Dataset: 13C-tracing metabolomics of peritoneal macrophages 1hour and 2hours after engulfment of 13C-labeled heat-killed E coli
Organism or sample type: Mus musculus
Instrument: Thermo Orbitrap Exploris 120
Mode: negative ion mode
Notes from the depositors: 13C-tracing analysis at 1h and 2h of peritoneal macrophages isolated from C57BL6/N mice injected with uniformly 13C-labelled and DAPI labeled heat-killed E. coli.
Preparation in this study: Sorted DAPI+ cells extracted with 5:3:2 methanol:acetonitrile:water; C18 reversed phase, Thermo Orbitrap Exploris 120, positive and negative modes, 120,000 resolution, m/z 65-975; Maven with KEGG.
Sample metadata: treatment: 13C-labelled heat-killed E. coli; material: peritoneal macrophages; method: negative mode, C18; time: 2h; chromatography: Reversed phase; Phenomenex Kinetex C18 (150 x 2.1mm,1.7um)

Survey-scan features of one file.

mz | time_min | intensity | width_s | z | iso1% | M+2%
158.912 | 2.46 | 1.4e5 | 2 | - | - | -
681.549 | 2.46 | 1.2e5 | 3 | - | - | -
134.891 | 2.46 | 1.1e5 | 2 | - | - | -
389.293 | 2.46 | 5.8e5 | 5 | - | - | -
291.200 | 2.46 | 3.6e5 | 17 | - | - | -
97.328 | 2.46 | 2.6e5 | 5 | - | - | -
180.034 | 2.46 | 1.9e5 | 15 | - | - | -
178.067 | 2.46 | 1.8e5 | 9 | - | - | -
897.551 | 2.46 | 1.7e5 | 1 | - | - | -
96.618 | 2.46 | 1.1e5 | 1 | - | - | -
365.250 | 2.47 | 6.2e5 | 6 | - | - | -
339.231 | 2.47 | 3.2e5 | 20 | - | - | -
525.357 | 2.47 | 1.5e5 | 6 | - | - | -
670.300 | 2.47 | 1.5e5 | 4 | - | - | -
418.344 | 2.47 | 1.3e5 | 2 | - | - | -
895.570 | 2.47 | 3.5e5 | 2 | 1 | 50 | -
92.928 | 2.47 | 2.1e5 | 9 | - | - | -
121.016 | 2.47 | 1.0e5 | 1 | - | - | -
527.199 | 2.47 | 9.1e4 | 1 | - | - | -
389.296 | 2.48 | 4.2e5 | 2 | - | - | -
623.215 | 2.48 | 2.0e5 | 10 | - | - | -
509.342 | 2.48 | 2.0e5 | 2 | - | - | -
723.498 | 2.48 | 1.8e5 | 3 | - | - | -
779.572 | 2.48 | 1.5e5 | 3 | - | - | -
80.975 | 2.48 | 1.5e5 | 5 | - | - | -
871.691 | 2.48 | 1.1e5 | 4 | - | - | -
285.083 | 2.48 | 2.3e5 | 2 | - | - | -
481.302 | 2.48 | 2.0e5 | 7 | - | - | -
88.004 | 2.48 | 1.9e5 | 5 | - | - | -
750.544 | 2.48 | 1.4e5 | 3 | - | - | -
448.239 | 2.48 | 1.3e5 | 4 | - | - | -
301.217 | 2.49 | 3.8e5 | 2 | - | - | -
88.615 | 2.49 | 2.2e5 | 2 | - | - | -
669.298 | 2.49 | 2.2e5 | 9 | - | - | -
466.310 | 2.49 | 1.8e5 | 5 | - | - | -
417.209 | 2.49 | 1.2e5 | 3 | - | - | -
517.279 | 2.49 | 4.3e5 | 7 | - | - | -
779.517 | 2.49 | 1.3e5 | 4 | - | - | -
129.056 | 2.49 | 1.3e5 | 2 | - | - | -
93.824 | 2.49 | 1.2e5 | 15 | - | - | -
305.216 | 2.49 | 1.1e5 | 2 | - | - | -
387.294 | 2.49 | 1.0e5 | 3 | - | - | -
91.317 | 2.50 | 2.5e5 | 4 | - | - | -
603.352 | 2.50 | 2.0e5 | 4 | - | - | -
901.604 | 2.50 | 2.0e5 | 2 | - | - | -
685.463 | 2.50 | 1.6e5 | 3 | - | - | -
91.816 | 2.50 | 1.2e5 | 7 | - | - | -
411.288 | 2.50 | 1.2e5 | 4 | - | - | -
160.943 | 2.50 | 1.0e5 | 9 | - | - | -
365.250 | 2.50 | 6.0e5 | 4 | - | - | -
497.093 | 2.50 | 4.1e5 | 2 | - | - | -
751.587 | 2.50 | 1.8e5 | 5 | 1 | 69 | -
738.508 | 2.50 | 1.8e5 | 5 | - | - | -
202.970 | 2.50 | 1.3e5 | 5 | - | - | -
506.208 | 2.50 | 9.5e4 | 2 | - | - | -
565.246 | 2.51 | 3.7e5 | 11 | - | - | -
543.482 | 2.51 | 3.5e5 | 2 | - | - | -
537.394 | 2.51 | 1.9e5 | 9 | - | - | -
499.090 | 2.51 | 1.9e5 | 2 | - | - | -
430.216 | 2.51 | 1.7e5 | 9 | - | - | -
561.159 | 2.51 | 1.7e5 | 2 | - | - | -
504.211 | 2.51 | 1.3e5 | 6 | - | - | -
327.181 | 2.51 | 1.1e5 | 4 | - | - | -
378.301 | 2.51 | 1.0e5 | 2 | - | - | -
660.381 | 2.51 | 9.7e4 | 3 | - | - | -
759.519 | 2.51 | 4.9e5 | 2 | - | - | -
701.539 | 2.51 | 1.7e5 | 5 | - | - | -
351.231 | 2.51 | 1.6e5 | 6 | - | - | -
575.249 | 2.51 | 1.4e5 | 4 | - | - | -
673.481 | 2.51 | 1.2e5 | 2 | - | - | -
367.224 | 2.51 | 8.6e4 | 2 | - | - | -
551.130 | 2.51 | 5.1e5 | 2 | 1 | 42 | 32
367.246 | 2.51 | 4.2e5 | 7 | - | - | -
731.436 | 2.51 | 3.8e5 | 6 | - | - | -
134.897 | 2.51 | 3.7e5 | 3 | - | - | -
864.592 | 2.51 | 3.1e5 | 2 | - | - | -
845.554 | 2.51 | 2.3e5 | 2 | - | - | -
575.175 | 2.51 | 2.2e5 | 2 | - | - | -
375.309 | 2.51 | 2.1e5 | 3 | - | - | -
121.016 | 2.51 | 1.6e5 | 2 | - | - | -
817.579 | 2.51 | 1.6e5 | 4 | - | - | -
448.187 | 2.51 | 1.5e5 | 7 | - | - | -
739.512 | 2.51 | 1.4e5 | 2 | - | - | -
450.297 | 2.51 | 1.2e5 | 4 | - | - | -
831.963 | 2.51 | 1.1e5 | 2 | - | - | -
845.634 | 2.51 | 9.7e4 | 3 | - | - | -
505.206 | 2.52 | 2.9e5 | 9 | - | - | -
339.291 | 2.52 | 2.0e5 | 1 | - | - | -
523.341 | 2.52 | 2.0e5 | 11 | - | - | -
785.556 | 2.52 | 1.9e5 | 2 | - | - | -
699.497 | 2.52 | 1.7e5 | 3 | - | - | -
763.511 | 2.52 | 1.3e5 | 4 | - | - | -
536.406 | 2.52 | 1.3e5 | 3 | - | - | -
127.341 | 2.52 | 1.3e5 | 2 | - | - | -
763.532 | 2.52 | 1.2e5 | 2 | - | - | -
871.691 | 2.52 | 1.2e5 | 2 | - | - | -
126.905 | 2.52 | 1.1e5 | 8 | - | - | -
278.188 | 2.52 | 8.5e4 | 3 | - | - | -
439.262 | 2.52 | 2.2e5 | 1 | - | - | -
551.363 | 2.52 | 2.0e5 | 5 | - | - | -
